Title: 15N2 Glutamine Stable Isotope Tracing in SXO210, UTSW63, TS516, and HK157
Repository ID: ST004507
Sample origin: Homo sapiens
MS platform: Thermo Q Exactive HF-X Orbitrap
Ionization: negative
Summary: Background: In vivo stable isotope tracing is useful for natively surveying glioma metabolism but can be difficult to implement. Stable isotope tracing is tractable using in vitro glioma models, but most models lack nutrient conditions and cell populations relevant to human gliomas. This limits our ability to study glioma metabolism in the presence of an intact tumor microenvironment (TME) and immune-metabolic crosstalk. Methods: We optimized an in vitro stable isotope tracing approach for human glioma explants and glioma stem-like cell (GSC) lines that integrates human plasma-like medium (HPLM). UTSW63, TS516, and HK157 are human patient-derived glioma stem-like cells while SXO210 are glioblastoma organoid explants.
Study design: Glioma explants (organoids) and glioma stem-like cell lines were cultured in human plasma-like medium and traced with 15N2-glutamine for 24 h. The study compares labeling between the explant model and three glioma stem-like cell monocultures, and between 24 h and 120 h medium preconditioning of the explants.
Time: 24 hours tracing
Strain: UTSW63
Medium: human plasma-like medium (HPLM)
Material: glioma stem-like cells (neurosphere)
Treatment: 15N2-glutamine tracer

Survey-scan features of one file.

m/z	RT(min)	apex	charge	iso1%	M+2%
113.061	1.96	5.5e4	-	-	-
140.986	1.96	5.3e4	-	-	-
314.197	1.96	2.8e4	-	-	-
233.924	1.96	2.8e4	-	-	-
264.158	1.98	1.6e5	-	-	-
225.149	1.98	9.5e4	-	-	-
280.132	1.98	8.4e4	-	-	-
78.967	1.98	5.1e4	-	-	-
215.092	1.98	4.3e4	-	-	-
137.911	1.98	3.3e4	-	-	-
127.040	1.98	2.9e4	-	-	-
210.064	1.98	2.6e4	-	-	-
135.942	1.99	5.7e4	-	-	-
300.134	1.99	4.4e4	-	-	-
177.055	1.99	4.0e4	-	-	-
199.134	1.99	3.1e4	-	-	-
96.977	2.01	3.9e5	-	-	-
138.940	2.01	9.0e4	-	-	-
101.079	2.01	5.7e4	-	-	-
155.037	2.01	5.2e4	-	-	-
80.012	2.01	5.0e4	-	-	-
154.966	2.01	4.3e4	-	-	-
343.995	2.01	3.7e4	-	-	-
127.076	2.01	3.6e4	-	-	-
154.087	2.03	8.1e4	-	-	-
599.320	2.03	6.8e4	-	-	-
111.937	2.03	5.1e4	-	-	-
94.986	2.03	4.9e4	-	-	-
170.997	2.03	4.3e4	-	-	-
271.105	2.03	4.2e4	-	-	-
198.965	2.03	4.2e4	-	-	-
619.288	2.03	3.0e4	-	-	-
716.524	2.03	2.9e4	-	-	-
141.092	2.03	2.7e4	-	-	-
113.952	2.03	2.7e4	-	-	-
199.007	2.05	2.6e5	-	-	-
188.951	2.05	1.0e5	-	-	-
237.124	2.05	8.0e4	-	-	-
199.090	2.05	7.7e4	-	-	-
190.948	2.05	7.2e4	-	-	-
197.079	2.05	6.6e4	-	-	-
155.035	2.05	6.5e4	-	-	-
159.066	2.05	6.3e4	-	-	-
163.040	2.05	5.4e4	-	-	-
185.045	2.05	4.3e4	-	-	-
76.958	2.05	4.1e4	-	-	-
144.066	2.05	3.3e4	-	-	-
141.055	2.05	3.3e4	-	-	-
242.070	2.05	3.2e4	-	-	-
141.048	2.05	3.1e4	-	-	-
247.072	2.05	3.0e4	-	-	-
103.003	2.05	2.8e4	-	-	-
163.076	2.07	3.7e5	-	-	-
241.072	2.07	2.4e5	2	22	-
157.087	2.07	2.0e5	-	-	-
120.035	2.07	1.5e5	-	-	-
180.033	2.07	9.8e4	-	-	-
155.004	2.07	9.7e4	-	-	-
99.009	2.07	8.0e4	-	-	-
227.092	2.07	3.8e4	-	-	-
160.010	2.07	3.7e4	-	-	-
156.066	2.07	3.4e4	-	-	-
204.904	2.07	3.3e4	-	-	-
173.000	2.07	3.1e4	-	-	-
120.977	2.07	2.7e4	-	-	-
192.082	2.09	1.4e5	2	24	-
391.285	2.09	1.0e5	1	25	-
135.974	2.09	9.9e4	-	-	-
183.102	2.09	7.8e4	-	-	-
136.943	2.09	7.5e4	-	-	-
73.041	2.09	7.3e4	-	-	-
199.097	2.09	5.6e4	-	-	-
292.891	2.09	5.0e4	-	-	-
234.064	2.09	3.5e4	-	-	-
76.983	2.09	3.4e4	-	-	-
156.944	2.09	3.0e4	-	-	-
161.045	2.09	2.7e4	-	-	-
185.074	2.11	1.1e5	-	-	-
164.035	2.11	7.8e4	-	-	-
522.283	2.11	7.2e4	-	-	-
171.066	2.11	6.9e4	-	-	-
149.060	2.11	6.1e4	-	-	-
424.247	2.11	4.9e4	-	-	-
203.056	2.11	4.1e4	-	-	-
273.182	2.11	3.1e4	-	-	-
204.124	2.13	3.6e5	-	-	-
98.025	2.13	2.4e5	-	-	-
110.024	2.13	5.7e4	-	-	-
426.286	2.13	3.4e4	-	-	-
139.975	2.15	5.4e4	-	-	-
101.042	2.15	4.3e4	-	-	-
240.871	2.15	2.8e4	-	-	-
121.040	2.17	2.3e5	-	-	-
156.955	2.17	7.4e4	-	-	-
95.985	2.17	3.9e4	-	-	-
255.989	2.17	2.7e4	-	-	-
384.959	2.19	5.0e4	-	-	-
181.062	2.19	3.3e4	-	-	-
150.947	2.23	6.6e4	-	-	-
160.949	2.23	6.2e4	-	-	-
194.906	2.23	2.8e4	-	-	-
384.986	2.25	3.2e4	-	-	-
156.907	2.25	3.1e4	-	-	-
116.959	2.27	6.3e4	-	-	-
384.831	2.27	4.4e4	-	-	-
73.018	2.31	7.5e4	-	-	-
258.921	2.33	9.6e4	-	-	-
147.946	2.34	6.9e4	-	-	-
137.035	2.34	3.5e4	-	-	-
790.560	2.34	3.1e4	-	-	-
198.965	2.36	4.8e4	-	-	-
141.048	2.36	4.1e4	-	-	-
138.943	2.36	3.1e4	-	-	-
160.868	2.36	2.8e4	-	-	-
129.030	2.38	8.0e4	-	-	-
123.902	2.38	7.0e4	-	-	-
158.871	2.40	5.5e4	-	-	-
154.967	2.40	3.0e4	-	-	-
149.944	2.40	2.9e4	-	-	-
96.977	2.42	2.9e5	-	-	-
385.109	2.42	3.6e4	-	-	-
241.083	2.42	3.4e4	-	-	-
76.971	2.42	3.1e4	-	-	-
149.905	2.44	6.7e4	-	-	-
100.961	2.46	3.2e5	-	-	-
168.986	2.46	6.4e4	-	-	-
144.975	2.46	4.3e4	-	-	-
165.040	2.48	3.4e4	-	-	-
94.985	2.48	3.3e4	-	-	-
94.964	2.50	1.3e5	-	-	-
186.077	2.50	7.1e4	-	-	-
73.018	2.50	4.9e4	-	-	-
101.042	2.50	4.4e4	-	-	-
135.916	2.50	4.4e4	-	-	-
155.037	2.50	3.7e4	-	-	-
118.992	2.52	3.2e4	-	-	-
91.040	2.52	3.0e4	-	-	-
149.060	2.52	2.9e4	-	-	-
150.002	2.52	2.8e4	-	-	-
139.007	2.54	1.1e5	-	-	-
156.955	2.54	9.4e4	-	-	-
239.893	2.54	2.8e4	-	-	-
100.961	2.56	3.3e5	-	-	-
137.991	2.56	7.1e4	-	-	-
161.944	2.56	3.7e4	-	-	-
113.952	2.56	3.3e4	-	-	-
89.026	2.56	3.1e4	-	-	-
94.997	2.58	1.9e5	-	-	-
135.974	2.58	6.2e4	-	-	-
131.071	2.58	4.8e4	-	-	-
134.007	2.58	3.5e4	-	-	-
330.919	2.58	3.1e4	-	-	-
138.944	2.60	4.6e4	-	-	-
135.942	2.60	3.9e4	-	-	-
209.933	2.60	2.8e4	-	-	-
74.962	2.62	5.2e4	-	-	-
78.967	2.62	4.0e4	-	-	-
136.942	2.62	3.6e4	-	-	-
94.997	2.64	1.9e5	-	-	-
130.957	2.64	6.2e4	-	-	-
130.051	2.64	3.1e4	-	-	-
140.986	2.66	5.6e4	-	-	-
125.035	2.66	4.3e4	-	-	-
149.024	2.68	2.9e4	-	-	-
85.004	2.70	8.8e4	-	-	-
133.991	2.70	3.6e4	-	-	-
159.939	2.70	3.2e4	-	-	-
246.057	2.74	7.5e4	-	-	-
155.037	2.76	4.0e4	-	-	-
156.944	2.76	2.9e4	-	-	-
102.056	2.76	2.9e4	-	-	-
88.988	2.76	2.8e4	-	-	-
94.963	2.78	1.8e5	-	-	-
173.118	2.78	2.8e4	-	-	-
168.949	2.80	8.7e4	-	-	-
145.087	2.80	3.0e4	-	-	-
137.910	2.80	2.7e4	-	-	-
198.965	2.81	5.4e4	-	-	-
140.986	2.81	5.2e4	-	-	-
168.985	2.83	7.1e4	-	-	-
238.901	2.83	3.8e4	-	-	-
207.945	2.83	2.9e4	-	-	-
186.933	2.85	7.9e4	-	-	-
270.880	2.85	5.0e4	-	-	-
135.942	2.85	3.4e4	-	-	-
101.923	2.87	4.7e4	-	-	-
302.928	2.87	2.8e4	-	-	-
135.974	2.89	6.1e4	-	-	-
107.920	2.89	5.0e4	-	-	-
105.920	2.91	3.5e5	-	-	-
103.921	2.91	1.4e5	-	-	-
94.978	2.91	7.5e4	-	-	-
135.045	2.91	4.8e4	-	-	-
95.985	2.91	3.5e4	-	-	-
213.018	2.91	3.3e4	-	-	-
257.859	2.91	2.7e4	-	-	-
157.989	2.93	1.1e5	-	-	-
178.963	2.93	5.9e4	-	-	-
140.971	2.93	4.1e4	-	-	-
212.874	2.93	2.9e4	-	-	-
